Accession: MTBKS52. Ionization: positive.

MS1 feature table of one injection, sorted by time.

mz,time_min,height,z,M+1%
284.906,15.01,3.1e1,-,-
509.250,15.01,3.0e1,-,-
548.471,15.01,2.9e1,-,-
100.965,15.01,2.3e1,-,-
621.564,15.01,2.1e1,-,-
313.889,15.01,1.9e1,-,-
336.306,15.02,3.9e1,-,-
737.432,15.02,3.0e1,-,-
146.983,15.02,2.2e1,-,-
579.514,15.02,1.9e1,-,-
605.529,15.02,1.7e1,-,-
539.498,15.02,1.5e1,-,-
533.374,15.03,2.9e1,-,-
560.482,15.03,2.7e1,-,-
466.406,15.03,1.6e1,-,-
768.400,15.03,1.5e1,-,-
522.467,15.04,4.2e1,-,-
623.575,15.04,1.5e1,-,-
142.993,15.04,4.2e1,-,-
682.109,15.04,3.0e1,-,-
506.429,15.04,2.7e1,-,-
1013.427,15.04,2.7e1,-,-
453.761,15.04,2.6e1,-,-
138.982,15.04,2.6e1,-,-
156.992,15.04,2.1e1,-,-
504.418,15.04,1.5e1,-,-
576.502,15.05,4.1e1,-,-
606.548,15.05,3.4e1,-,-
496.445,15.05,3.0e1,-,-
495.438,15.05,1.9e1,-,-
690.628,15.05,1.4e1,-,-
186.976,15.06,5.3e1,-,-
529.214,15.06,4.2e1,-,-
621.229,15.06,4.0e1,-,-
510.464,15.06,3.8e1,-,-
524.476,15.06,3.5e1,-,-
603.365,15.06,3.3e1,-,-
646.566,15.06,3.0e1,-,-
596.558,15.06,2.8e1,-,-
113.517,15.06,1.8e1,-,-
